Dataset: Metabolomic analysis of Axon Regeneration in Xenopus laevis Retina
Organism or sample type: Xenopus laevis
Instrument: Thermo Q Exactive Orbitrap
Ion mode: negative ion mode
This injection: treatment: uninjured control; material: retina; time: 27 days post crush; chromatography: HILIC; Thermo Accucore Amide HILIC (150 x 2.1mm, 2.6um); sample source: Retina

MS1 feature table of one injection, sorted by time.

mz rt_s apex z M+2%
136.8609 783 1.5e4 - -
190.9279 783 1.4e4 - -
204.9437 783 1.3e4 - -
155.8733 783 1.3e4 - -
172.8672 783 1.2e4 - -
91.0010 783 1.2e4 - -
180.8990 783 9.8e3 - -
194.9882 783 9.7e3 - -
129.9747 783 9.0e3 - -
174.9554 783 8.6e3 - -
104.9526 783 8.5e3 - -
184.8859 783 8.5e3 - -
186.1030 783 8.2e3 - -
119.9459 783 8.0e3 - -
148.0065 783 8.0e3 - -
123.9009 783 7.8e3 - -
203.7986 783 7.4e3 - -
200.1188 783 7.0e3 - -
140.9118 783 6.8e3 - -
164.9265 783 6.7e3 - -
222.0801 783 5.3e3 - -
383.1573 783 5.3e3 - -
105.9593 783 5.2e3 - -
253.8268 783 5.1e3 - -
218.9595 783 5.0e3 - -
206.9440 783 4.6e3 - -
182.8961 783 4.6e3 - -
196.9465 783 4.5e3 - -
238.9315 783 4.2e3 - -
182.0219 783 4.0e3 - -
182.9880 783 3.9e3 - -
126.9348 783 3.5e3 - -
117.9999 783 3.4e3 - -
231.0708 783 3.4e3 - -
206.0122 783 2.8e3 - -
270.0653 783 2.4e3 - -
307.9609 783 2.2e3 - -
87.7106 783 2.1e3 - -
218.8169 785 2.0e3 - -
125.8980 786 3.3e3 - -
119.0339 787 2.8e4 - -
92.9268 787 2.3e4 - -
128.9585 787 2.2e4 - -
209.0676 787 1.9e4 - -
107.9927 787 1.5e4 - -
94.9893 787 1.4e4 - -
94.9238 787 1.3e4 - -
158.9902 787 8.5e3 - -
137.0082 787 7.1e3 - -
140.9118 787 5.6e3 - -
113.9879 787 5.5e3 - -
96.9864 787 5.3e3 - -
118.9297 787 4.8e3 - -
88.0028 787 4.7e3 - -
130.9557 787 4.4e3 - -
222.0801 787 4.3e3 - -
162.9021 787 3.6e3 - -
261.8134 787 3.3e3 - -
162.8344 787 3.0e3 - -
87.7116 787 2.7e3 - -
789.4088 787 2.6e3 - -
993.5420 787 2.3e3 - -
121.9430 787 2.2e3 - -
87.7132 788 2.5e3 - -
200.1189 789 6.6e3 - -
142.9088 789 4.5e3 - -
190.8940 789 3.8e3 - -
116.0028 789 3.6e3 - -
280.0701 789 3.5e3 - -
250.1117 789 3.4e3 - -
116.9714 789 2.1e3 - -
127.0002 791 3.5e4 - -
441.6814 791 3.4e4 - -
439.6844 791 3.2e4 - -
92.0058 791 3.2e4 - -
119.0339 791 3.1e4 - -
198.8080 791 2.8e4 - -
259.8164 791 2.8e4 - -
166.8324 791 2.3e4 - -
128.9585 791 2.2e4 - -
170.8701 791 2.0e4 - -
248.9605 791 1.9e4 - -
136.8609 791 1.9e4 - -
223.8492 791 1.7e4 - -
209.8334 791 1.5e4 - -
194.9882 791 1.4e4 - -
381.1603 791 1.4e4 - -
262.9763 791 1.3e4 - -
257.0529 791 1.3e4 - -
155.8733 791 1.2e4 - -
186.1030 791 1.1e4 - -
123.9010 791 1.1e4 - -
159.8443 791 1.0e4 - -
316.9481 791 8.1e3 - -
228.9939 791 7.7e3 - -
119.9459 791 7.6e3 - -
135.9700 791 7.4e3 - -
138.8591 791 6.7e3 - -
219.0966 791 6.3e3 - -
330.9636 791 6.1e3 - -
